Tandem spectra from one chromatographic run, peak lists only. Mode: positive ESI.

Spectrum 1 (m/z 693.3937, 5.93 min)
```
87.096; 11
119.082; 12
131.023; 8
155.112; 10
171.029; 8
200.903; 8
204.091; 7
263.154; 8
270.237; 9
275.148; 7
278.167; 8
284.867; 8
347.178; 7
351.085; 7
380.898; 8
383.180; 10
393.316; 10
402.180; 10
436.107; 10
437.195; 100
438.197; 12
440.769; 9
453.173; 17
453.988; 8
454.166; 14
469.257; 7
478.856; 7
493.124; 10
514.266; 8
517.015; 8
521.653; 11
523.125; 9
526.993; 8
586.209; 7
613.964; 7
656.306; 8
```

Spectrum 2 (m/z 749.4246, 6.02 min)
```
119.085; 12
144.114; 9
164.924; 8
184.076; 17
186.084; 13
218.919; 8
257.181; 9
263.319; 11
281.139; 9
282.140; 10
293.910; 9
311.169; 11
335.219; 18
336.221; 15
337.227; 11
338.196; 10
381.085; 10
408.946; 8
416.223; 13
418.814; 9
430.831; 10
437.194; 100
438.197; 45
441.199; 9
451.210; 11
453.188; 10
455.374; 13
464.827; 10
522.740; 8
525.051; 9
530.247; 9
550.976; 10
565.144; 9
574.492; 11
584.358; 12
690.040; 9
```

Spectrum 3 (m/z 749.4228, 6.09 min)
```
119.087; 16
133.114; 8
148.071; 6
164.918; 6
175.132; 7
184.076; 7
193.124; 6
259.084; 6
260.019; 9
284.890; 8
308.000; 7
312.854; 5
315.158; 6
331.141; 7
331.173; 6
332.136; 6
334.208; 6
335.253; 6
336.200; 8
337.206; 6
374.032; 6
404.264; 7
405.192; 6
425.221; 7
434.975; 7
437.195; 100
438.197; 31
440.202; 10
440.961; 6
441.195; 7
487.587; 6
585.007; 6
605.370; 6
606.572; 5
655.054; 6
715.035; 6
```

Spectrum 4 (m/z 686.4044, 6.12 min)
```
131.155; 7
135.082; 7
186.076; 10
244.870; 6
265.047; 7
270.185; 53
271.188; 10
272.145; 7
272.200; 100
272.248; 8
273.159; 9
273.202; 20
274.205; 7
274.272; 7
275.185; 7
275.283; 8
282.144; 7
289.003; 6
297.976; 7
314.167; 7
324.189; 6
356.312; 9
406.113; 7
415.216; 6
416.210; 8
425.311; 7
436.053; 10
437.194; 33
438.192; 21
440.198; 8
486.227; 7
496.255; 7
573.111; 11
583.057; 8
683.382; 6
684.292; 6
```

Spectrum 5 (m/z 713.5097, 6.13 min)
```
119.085; 15
135.084; 7
139.029; 7
140.906; 6
162.195; 7
173.123; 6
174.147; 7
184.075; 11
236.813; 7
275.089; 6
282.277; 26
282.337; 6
284.194; 8
298.220; 9
299.216; 6
299.306; 100
300.118; 8
300.307; 23
301.325; 8
302.271; 13
302.302; 6
304.258; 8
323.220; 7
349.070; 6
375.236; 7
387.194; 6
409.119; 6
415.212; 10
437.199; 14
438.198; 20
439.204; 6
453.166; 7
483.199; 6
530.124; 7
575.500; 11
595.090; 7
```

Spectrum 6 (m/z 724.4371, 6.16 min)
```
119.091; 6
123.079; 5
135.119; 5
147.837; 3
159.076; 3
184.070; 4
184.137; 4
222.111; 3
226.972; 3
228.132; 4
257.187; 3
281.136; 7
292.233; 3
308.234; 3
312.189; 4
312.289; 5
313.320; 10
314.326; 6
365.276; 4
375.013; 3
386.127; 4
398.696; 5
402.177; 4
415.207; 4
437.192; 100
438.196; 40
439.193; 12
440.207; 3
448.811; 4
453.168; 5
453.213; 4
455.170; 3
463.162; 4
499.142; 3
552.148; 3
724.441; 3
```

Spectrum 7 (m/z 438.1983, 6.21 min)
```
137.004; 7
161.094; 6
165.120; 6
171.128; 8
176.139; 5
184.080; 5
188.986; 5
189.011; 7
189.128; 6
198.963; 5
225.101; 5
228.129; 5
233.077; 8
235.170; 5
245.228; 5
247.206; 5
265.047; 6
269.010; 7
273.114; 5
278.118; 8
289.162; 8
293.178; 5
295.111; 5
302.132; 6
303.119; 12
304.118; 9
323.849; 5
325.167; 5
369.269; 5
379.116; 6
391.135; 5
403.074; 6
413.118; 8
430.427; 6
436.016; 6
438.196; 100
```

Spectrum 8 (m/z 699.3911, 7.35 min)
```
85.035; 9
125.060; 11
135.086; 8
140.144; 8
141.127; 8
143.977; 9
172.148; 9
173.101; 9
184.074; 25
208.100; 10
233.116; 8
264.267; 10
284.884; 10
313.060; 8
315.110; 24
315.182; 8
316.110; 13
317.129; 9
319.801; 8
333.121; 9
344.124; 9
357.184; 8
399.271; 8
407.277; 25
419.178; 8
419.240; 9
422.261; 8
426.216; 8
481.359; 8
500.074; 10
503.247; 14
527.288; 10
534.240; 8
553.336; 21
684.348; 9
699.389; 100
```

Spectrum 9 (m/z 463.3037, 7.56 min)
```
92.053; 19
93.076; 14
97.067; 12
123.079; 14
124.969; 14
131.985; 14
154.941; 11
166.053; 14
168.994; 11
182.971; 11
186.084; 16
187.170; 12
189.049; 12
196.072; 13
201.139; 15
215.089; 14
223.142; 15
239.094; 10
243.159; 10
307.100; 10
313.181; 13
323.244; 11
325.253; 10
327.187; 12
332.227; 14
337.169; 13
368.207; 10
385.307; 12
401.297; 15
415.294; 10
419.053; 13
419.235; 14
445.154; 10
461.334; 12
461.366; 11
463.302; 100
```

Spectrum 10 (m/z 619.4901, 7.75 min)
```
79.057; 6
100.951; 4
109.101; 5
219.017; 4
224.029; 4
226.224; 5
232.061; 4
245.069; 5
283.176; 4
291.231; 4
293.219; 4
294.067; 4
304.265; 4
305.251; 6
307.223; 4
319.141; 6
319.229; 7
320.200; 4
321.240; 100
322.247; 21
323.178; 5
323.222; 5
323.249; 13
326.322; 5
335.261; 5
343.230; 4
345.234; 4
347.255; 7
351.247; 4
359.305; 4
363.208; 4
375.078; 5
375.220; 4
377.218; 4
406.205; 4
436.286; 5
```

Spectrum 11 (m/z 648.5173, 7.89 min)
```
116.073; 12
117.037; 10
118.085; 16
129.101; 13
151.115; 11
153.138; 13
182.192; 11
184.074; 33
185.085; 14
187.102; 12
207.994; 13
208.855; 15
221.104; 10
239.084; 12
275.122; 13
278.804; 13
304.260; 32
305.173; 12
309.197; 11
315.186; 13
321.242; 46
322.241; 33
323.249; 11
344.217; 11
345.257; 11
350.267; 100
351.193; 11
351.269; 15
352.278; 12
353.167; 15
353.215; 11
362.133; 12
379.282; 13
515.136; 11
556.299; 13
587.312; 11
```

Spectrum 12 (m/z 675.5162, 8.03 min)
```
118.086; 8
142.951; 8
163.077; 12
176.122; 7
184.076; 13
190.141; 9
209.899; 9
225.101; 7
254.903; 10
261.254; 10
265.273; 8
276.978; 9
301.027; 9
306.108; 7
319.223; 15
320.230; 8
321.240; 100
322.246; 24
347.214; 9
347.259; 9
349.273; 8
350.263; 8
353.203; 7
357.137; 11
361.182; 21
364.117; 8
375.189; 8
376.322; 12
377.266; 75
378.268; 20
393.225; 8
395.317; 8
400.233; 7
535.477; 7
536.499; 9
547.179; 7
```

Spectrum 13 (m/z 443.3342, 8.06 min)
```
81.074; 12
83.085; 11
102.055; 13
103.049; 10
107.086; 16
109.101; 9
118.983; 10
124.963; 10
132.096; 11
135.128; 11
140.069; 10
147.112; 10
148.124; 12
150.095; 11
154.113; 12
173.971; 8
181.098; 10
184.071; 10
184.947; 10
185.128; 10
229.142; 8
230.136; 8
233.161; 9
240.155; 9
256.183; 14
261.142; 9
267.060; 9
278.100; 9
283.062; 11
319.254; 8
323.169; 8
360.161; 8
371.337; 10
380.851; 9
407.259; 8
443.335; 100
```

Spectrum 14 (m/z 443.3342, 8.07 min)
```
95.083; 7
100.057; 12
118.085; 10
119.084; 9
120.089; 9
132.104; 10
137.092; 9
151.098; 10
154.098; 11
177.129; 10
188.167; 13
209.114; 9
211.142; 8
219.213; 9
225.172; 10
230.051; 13
247.956; 10
261.129; 8
261.155; 9
265.251; 7
277.252; 8
283.172; 10
289.222; 8
306.247; 8
311.284; 7
335.273; 7
339.340; 10
351.137; 7
366.214; 8
370.269; 8
373.297; 8
410.289; 8
429.379; 9
433.934; 8
441.328; 8
443.335; 100
```

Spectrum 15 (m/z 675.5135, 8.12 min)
```
101.067; 6
164.025; 6
164.927; 5
173.104; 8
177.110; 6
178.913; 6
184.068; 11
273.218; 5
274.014; 7
289.133; 8
305.238; 6
317.182; 5
319.178; 6
319.255; 12
321.239; 100
322.243; 11
323.179; 6
331.139; 7
331.215; 5
336.092; 6
347.250; 5
349.270; 10
363.248; 10
363.283; 6
363.320; 6
365.088; 6
376.286; 9
377.263; 67
378.268; 29
404.279; 6
410.296; 6
446.268; 7
463.339; 6
514.309; 6
515.310; 6
631.343; 6
```

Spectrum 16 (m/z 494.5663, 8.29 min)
```
95.089; 10
111.043; 9
112.112; 9
131.060; 10
132.100; 10
136.073; 10
140.069; 11
159.031; 10
164.933; 9
185.134; 10
196.097; 9
213.091; 10
217.068; 11
220.074; 11
221.090; 9
221.122; 12
232.222; 10
241.112; 11
255.129; 9
265.187; 12
303.104; 9
325.167; 10
332.245; 10
345.263; 10
350.170; 12
376.161; 10
383.145; 11
407.148; 9
407.216; 12
409.349; 10
431.359; 10
448.230; 11
450.970; 10
451.519; 9
492.319; 15
494.570; 100
```

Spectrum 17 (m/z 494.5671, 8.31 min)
```
96.076; 11
101.073; 9
116.071; 8
121.117; 8
137.130; 9
138.858; 14
139.036; 8
141.054; 12
160.975; 8
164.151; 9
181.163; 9
184.075; 9
195.135; 9
208.141; 9
225.044; 9
228.075; 9
237.192; 10
242.292; 8
243.039; 8
258.285; 9
270.173; 8
279.206; 11
281.166; 11
294.221; 8
298.306; 11
301.100; 9
311.239; 10
322.342; 9
361.340; 9
363.170; 10
367.807; 8
383.230; 9
414.262; 10
433.294; 10
492.294; 15
494.568; 100
```

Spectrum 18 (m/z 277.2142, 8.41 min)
```
93.032; 10
93.070; 6
109.107; 11
121.028; 30
121.150; 6
122.029; 9
124.078; 6
131.082; 8
146.072; 9
149.022; 100
155.124; 11
167.141; 8
175.061; 8
175.111; 13
176.115; 9
177.127; 8
179.080; 9
188.067; 10
194.106; 6
198.092; 9
203.143; 9
205.157; 10
219.052; 8
238.114; 14
246.128; 10
247.077; 7
257.263; 11
260.119; 8
275.184; 10
```

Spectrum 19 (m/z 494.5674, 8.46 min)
```
79.055; 6
83.082; 6
85.098; 6
89.060; 5
104.120; 5
117.074; 5
123.116; 6
133.085; 6
134.086; 6
135.117; 5
141.165; 5
144.088; 5
147.083; 7
177.110; 10
184.075; 9
197.081; 6
227.074; 6
229.163; 5
230.142; 6
237.201; 8
242.281; 6
263.164; 6
270.318; 10
283.178; 6
322.347; 11
343.186; 6
347.208; 5
354.274; 6
372.108; 6
378.339; 5
400.783; 5
448.318; 5
476.385; 6
492.309; 6
492.578; 6
494.565; 100
```

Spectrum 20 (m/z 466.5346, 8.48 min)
```
88.078; 16
123.048; 15
139.113; 14
140.069; 26
143.978; 14
147.892; 12
159.018; 14
165.130; 14
166.087; 13
172.992; 11
173.136; 15
181.121; 12
189.164; 17
196.055; 14
199.028; 14
203.030; 21
207.142; 15
210.121; 12
211.148; 12
213.120; 16
231.172; 13
242.243; 15
266.175; 12
293.253; 12
311.169; 13
322.320; 13
326.258; 13
346.331; 15
369.078; 12
385.342; 11
420.320; 13
423.227; 14
449.278; 12
450.513; 13
462.499; 14
466.533; 100
```

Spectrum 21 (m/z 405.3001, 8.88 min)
```
94.026; 28
97.102; 41
103.055; 36
109.107; 31
120.082; 100
121.065; 33
121.100; 75
124.997; 61
126.101; 32
132.111; 32
137.134; 36
143.983; 34
145.096; 32
147.117; 28
150.978; 28
153.094; 40
158.100; 29
166.090; 35
184.073; 61
203.024; 35
209.134; 30
210.963; 34
216.819; 33
224.987; 32
242.007; 32
261.178; 35
264.270; 37
273.986; 29
290.207; 28
291.227; 32
328.174; 31
359.284; 38
361.320; 36
362.371; 29
403.313; 43
405.299; 34
```

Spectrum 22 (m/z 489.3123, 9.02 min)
```
94.072; 7
118.082; 7
120.041; 7
121.012; 7
131.056; 8
133.049; 9
139.073; 6
153.066; 6
156.094; 8
159.119; 7
160.035; 7
177.060; 6
180.086; 7
183.980; 8
184.091; 6
194.924; 7
201.049; 13
207.124; 6
213.132; 6
230.154; 6
237.112; 6
242.280; 6
256.222; 6
258.176; 6
284.180; 7
303.222; 7
313.266; 6
318.221; 6
327.307; 7
342.314; 6
349.304; 6
379.252; 6
399.225; 7
416.348; 8
446.157; 7
489.313; 100
```

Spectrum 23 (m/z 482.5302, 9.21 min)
```
83.087; 9
101.070; 16
109.099; 8
111.057; 10
131.087; 10
135.123; 12
138.097; 12
142.031; 9
167.057; 9
183.051; 10
209.192; 9
213.082; 9
226.253; 22
229.163; 10
254.284; 49
255.282; 10
258.274; 15
259.279; 10
261.265; 9
268.294; 13
272.291; 9
282.313; 17
288.891; 12
291.265; 10
305.212; 9
327.281; 10
339.294; 8
366.398; 8
368.356; 12
377.365; 9
464.523; 27
466.522; 9
480.393; 8
480.441; 9
480.556; 52
482.533; 100
```

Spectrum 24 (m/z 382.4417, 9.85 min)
```
92.047; 11
96.090; 11
114.069; 12
117.074; 11
121.106; 13
131.085; 11
137.095; 10
142.135; 12
146.072; 11
147.117; 9
149.067; 10
149.101; 12
151.147; 10
161.146; 12
175.150; 9
180.105; 11
184.069; 9
187.143; 10
199.171; 10
202.181; 10
209.171; 11
214.255; 10
223.047; 9
242.298; 10
261.130; 11
264.258; 10
265.128; 10
270.303; 10
293.215; 10
314.163; 10
320.345; 11
326.146; 14
349.300; 12
365.941; 11
380.363; 11
382.445; 100
```

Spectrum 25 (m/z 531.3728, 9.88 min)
```
110.071; 4
123.048; 6
124.093; 4
163.147; 7
165.087; 4
166.125; 5
169.095; 5
194.123; 5
196.980; 6
219.214; 5
291.693; 5
305.131; 22
318.204; 5
340.287; 4
348.762; 5
355.341; 4
361.195; 100
361.246; 9
362.197; 31
405.341; 5
415.388; 4
417.258; 51
418.265; 14
419.164; 5
419.258; 9
427.652; 5
437.338; 4
451.464; 4
473.317; 26
474.323; 6
488.396; 4
495.301; 6
520.865; 4
528.545; 6
529.397; 11
529.490; 6
```

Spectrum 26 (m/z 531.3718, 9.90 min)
```
88.061; 4
110.072; 3
118.085; 5
132.115; 3
150.104; 5
165.117; 4
193.174; 3
207.137; 3
221.231; 4
229.102; 3
249.068; 8
250.070; 3
253.148; 3
260.157; 3
291.241; 3
305.130; 30
306.128; 6
307.151; 4
336.359; 3
361.194; 100
361.254; 6
362.198; 25
363.209; 3
379.701; 3
417.256; 43
418.257; 16
418.342; 4
419.278; 3
451.366; 3
473.321; 19
474.319; 5
487.381; 3
489.164; 3
495.300; 5
529.367; 5
529.424; 3
```

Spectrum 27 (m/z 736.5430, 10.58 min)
```
122.150; 10
135.114; 7
145.995; 10
149.093; 8
163.873; 9
164.009; 10
184.073; 100
185.078; 12
186.076; 9
195.174; 9
227.208; 12
239.051; 8
241.244; 7
258.278; 8
260.164; 13
266.252; 8
279.053; 7
283.246; 9
311.818; 7
324.285; 8
336.337; 8
364.194; 8
457.213; 9
473.252; 9
495.263; 8
551.323; 8
577.523; 11
591.583; 8
597.489; 18
598.490; 14
600.523; 9
606.515; 8
607.377; 12
609.402; 11
664.459; 9
695.466; 8
```

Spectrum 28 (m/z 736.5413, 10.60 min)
```
78.098; 11
86.093; 8
99.120; 9
111.047; 10
120.968; 11
122.106; 10
125.005; 12
134.085; 10
155.107; 9
164.008; 9
168.792; 11
184.074; 100
185.087; 12
237.204; 15
265.261; 10
309.239; 9
313.281; 11
325.299; 10
415.208; 9
497.251; 11
551.339; 14
570.007; 9
575.616; 9
576.515; 12
577.514; 12
591.538; 15
592.526; 14
597.471; 12
598.483; 10
607.386; 10
607.524; 9
608.392; 11
663.443; 12
664.448; 10
666.382; 9
689.507; 8
```

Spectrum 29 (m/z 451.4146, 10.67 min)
```
95.083; 35
105.071; 30
106.068; 34
113.136; 34
114.090; 34
123.123; 35
127.154; 31
129.071; 32
135.123; 33
137.099; 37
144.090; 43
147.119; 37
151.146; 29
162.086; 30
163.123; 35
172.114; 32
173.094; 33
198.217; 51
213.102; 34
213.131; 29
214.250; 34
226.254; 55
230.253; 34
254.283; 100
268.312; 34
282.316; 31
292.242; 43
352.397; 32
366.914; 30
386.142; 31
395.190; 33
408.334; 34
419.427; 31
433.400; 37
436.494; 76
449.323; 60
```

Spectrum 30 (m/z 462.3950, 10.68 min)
```
52.045; 49
91.054; 32
95.083; 38
101.071; 43
120.084; 32
121.063; 43
123.112; 32
124.089; 47
127.082; 37
147.143; 36
169.100; 36
185.071; 39
194.216; 38
199.999; 36
207.132; 34
208.094; 40
209.128; 32
214.259; 38
242.276; 35
251.184; 34
261.171; 33
262.139; 37
263.205; 39
277.282; 36
278.206; 39
297.262; 43
310.173; 36
348.178; 39
364.330; 34
420.345; 91
433.466; 45
435.102; 43
459.376; 56
460.230; 39
460.404; 36
462.390; 100
```

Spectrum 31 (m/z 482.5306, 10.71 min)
```
83.083; 2
86.097; 2
114.130; 2
132.104; 3
134.074; 2
150.134; 2
179.148; 2
186.958; 2
202.184; 2
226.250; 12
227.258; 3
230.248; 4
240.276; 2
254.283; 16
255.289; 4
256.301; 2
258.280; 7
259.286; 2
268.302; 2
270.322; 3
273.223; 2
282.315; 11
283.317; 3
285.949; 2
286.308; 2
325.360; 3
326.306; 2
327.310; 3
336.360; 2
337.363; 2
437.367; 2
464.459; 2
464.521; 7
465.522; 9
480.551; 43
482.530; 100
```

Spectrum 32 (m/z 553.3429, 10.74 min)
```
118.090; 11
121.109; 8
132.102; 9
142.941; 9
147.115; 9
195.104; 10
210.020; 9
226.258; 10
254.290; 18
255.256; 13
268.291; 10
282.316; 23
293.246; 10
298.364; 11
302.253; 9
311.317; 12
369.322; 9
402.328; 9
441.219; 25
442.220; 15
464.521; 12
465.521; 16
478.461; 11
481.365; 11
488.795; 9
493.306; 8
497.278; 100
497.337; 13
498.284; 30
499.280; 12
534.562; 18
535.570; 11
550.597; 54
551.469; 9
551.597; 26
551.631; 38
```

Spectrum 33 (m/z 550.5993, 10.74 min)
```
109.082; 22
111.085; 13
118.115; 17
152.150; 15
226.810; 15
251.044; 31
254.289; 35
269.307; 17
282.319; 24
283.296; 15
286.316; 13
298.312; 26
304.095; 13
307.110; 46
308.112; 27
310.312; 17
363.172; 54
364.176; 21
365.174; 21
381.329; 14
419.233; 83
419.392; 16
420.239; 23
441.209; 17
464.518; 17
475.297; 17
480.942; 13
492.561; 13
497.280; 100
498.287; 29
510.560; 25
517.469; 14
520.575; 16
534.561; 22
548.415; 15
548.471; 19
```

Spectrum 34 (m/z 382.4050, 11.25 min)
```
80.959; 12
86.091; 11
93.057; 14
96.092; 12
101.071; 15
105.071; 10
107.092; 14
111.038; 19
124.111; 11
125.100; 12
131.112; 13
147.100; 14
149.130; 20
158.150; 32
158.187; 16
159.160; 12
163.118; 11
173.086; 11
183.089; 11
193.168; 17
198.190; 12
219.177; 13
221.231; 17
227.109; 14
245.159; 15
257.270; 17
269.734; 11
274.127; 12
280.293; 11
296.331; 12
306.320; 11
338.354; 12
341.350; 11
371.104; 11
380.289; 13
382.405; 100
```

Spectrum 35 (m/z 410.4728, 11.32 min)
```
91.055; 7
93.072; 9
95.085; 8
100.019; 7
101.072; 15
106.072; 7
107.082; 9
123.116; 9
124.084; 8
130.160; 10
132.088; 8
149.024; 13
155.107; 8
158.155; 8
166.097; 7
168.058; 8
175.161; 8
179.095; 7
186.234; 11
214.248; 7
242.283; 8
244.143; 9
270.320; 10
282.310; 13
324.274; 17
326.272; 8
331.210; 8
349.349; 7
351.161; 8
353.343; 7
364.282; 7
371.285; 7
385.920; 8
392.349; 8
394.157; 8
410.470; 100
```

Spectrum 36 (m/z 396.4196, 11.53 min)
```
90.061; 6
97.098; 5
102.097; 7
116.107; 6
122.073; 5
126.065; 5
130.123; 5
133.097; 6
144.140; 5
158.167; 5
172.169; 16
175.151; 5
184.077; 7
185.149; 5
197.158; 6
200.123; 6
200.201; 9
201.205; 12
211.125; 6
226.151; 6
228.231; 10
239.099; 5
256.066; 5
256.262; 8
274.242; 6
280.316; 5
281.292; 5
287.170; 5
296.300; 5
298.319; 5
299.315; 5
340.366; 5
348.204; 5
394.344; 8
394.392; 6
396.419; 100
```

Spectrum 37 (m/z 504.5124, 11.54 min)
```
97.102; 19
110.056; 17
124.087; 18
125.094; 16
138.081; 18
149.025; 17
165.132; 20
179.143; 19
196.133; 16
205.088; 16
207.100; 16
208.131; 15
208.186; 19
218.158; 19
226.100; 17
258.275; 16
263.241; 21
265.108; 18
265.173; 19
270.315; 17
287.177; 17
287.274; 20
291.271; 19
323.201; 15
359.195; 23
361.327; 25
409.383; 16
420.384; 17
446.437; 16
457.389; 15
465.426; 15
485.507; 22
501.433; 16
501.747; 15
502.397; 25
504.510; 100
```

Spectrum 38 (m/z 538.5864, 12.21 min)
```
85.102; 26
101.064; 21
132.111; 31
151.147; 24
177.111; 22
193.130; 20
199.113; 29
205.109; 20
206.141; 25
227.248; 22
228.232; 23
252.264; 22
256.267; 27
268.298; 24
282.278; 29
282.318; 100
283.321; 24
284.298; 55
284.329; 20
296.298; 21
308.332; 21
318.779; 22
366.189; 22
394.071; 27
436.486; 35
450.506; 21
476.451; 22
481.524; 22
483.532; 24
492.490; 22
492.553; 49
493.539; 24
520.585; 48
535.341; 25
536.582; 60
536.615; 89
```

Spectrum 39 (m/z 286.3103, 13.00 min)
```
68.937; 9
76.948; 7
86.061; 8
89.036; 8
91.054; 9
93.057; 23
105.073; 10
119.089; 9
119.882; 7
124.084; 8
133.065; 8
146.034; 8
146.059; 21
147.070; 17
152.059; 8
160.080; 8
161.045; 7
161.093; 11
164.089; 9
175.062; 100
175.105; 19
176.066; 18
183.132; 8
186.055; 42
187.055; 12
188.072; 34
189.078; 13
190.095; 8
200.073; 16
201.074; 8
202.087; 23
203.098; 8
212.119; 9
219.134; 7
241.256; 7
242.155; 9
```

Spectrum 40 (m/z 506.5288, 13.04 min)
```
111.095; 34
114.135; 38
124.086; 34
135.086; 24
138.092; 30
152.086; 26
167.028; 24
189.083; 30
224.242; 31
227.190; 39
228.234; 29
238.212; 30
242.288; 27
254.282; 62
256.267; 64
270.314; 26
282.313; 24
284.295; 33
285.284; 28
286.308; 28
309.270; 27
316.235; 25
338.206; 23
363.367; 26
413.254; 25
419.321; 29
424.487; 28
434.406; 24
445.287; 28
460.410; 23
463.306; 24
482.949; 29
492.400; 27
492.547; 68
503.395; 28
504.509; 100
```

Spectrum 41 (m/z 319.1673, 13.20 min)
```
107.059; 12
121.060; 9
128.059; 16
136.090; 11
149.101; 9
160.091; 9
161.126; 9
163.156; 10
177.127; 11
183.082; 14
185.082; 11
190.190; 9
192.120; 10
192.153; 10
196.089; 17
197.081; 12
198.137; 10
203.155; 12
212.112; 12
213.116; 19
214.118; 10
218.123; 10
219.128; 14
235.106; 12
237.110; 22
238.106; 12
259.116; 9
259.235; 9
261.114; 10
275.122; 11
276.116; 13
278.137; 12
303.132; 17
303.274; 9
317.251; 9
319.168; 100
```

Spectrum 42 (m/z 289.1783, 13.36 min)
```
83.061; 13
107.061; 24
108.043; 12
108.061; 11
112.078; 14
123.079; 11
124.087; 55
125.070; 12
125.089; 20
132.070; 12
148.087; 100
149.069; 11
149.098; 11
150.064; 31
163.098; 12
165.117; 14
166.097; 13
172.092; 18
174.060; 11
175.061; 21
175.122; 13
186.106; 13
188.069; 32
188.115; 12
189.113; 23
190.100; 15
214.096; 11
230.139; 30
230.912; 15
231.122; 16
231.151; 13
232.131; 11
242.249; 12
258.128; 12
259.008; 11
270.296; 12
```

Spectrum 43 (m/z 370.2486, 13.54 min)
```
124.087; 100
125.092; 12
130.026; 14
131.085; 14
143.994; 13
148.088; 15
148.127; 13
156.977; 12
166.097; 16
167.118; 11
190.827; 11
208.086; 17
243.838; 14
257.854; 12
262.136; 15
267.883; 14
268.899; 23
273.933; 12
275.914; 11
284.901; 13
300.372; 13
301.348; 13
307.846; 13
312.204; 15
318.888; 12
322.373; 11
323.842; 15
324.336; 13
324.747; 11
324.851; 11
325.339; 16
326.807; 13
328.851; 14
335.856; 13
341.339; 11
355.821; 17
```

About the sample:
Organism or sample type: Pseudomonas aeruginosa
Mass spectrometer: maXis
Strain: PACF08
Treatment: no bicarbonate (control)
Title: Bicarbonate and Pseudomonas 3D
MassIVE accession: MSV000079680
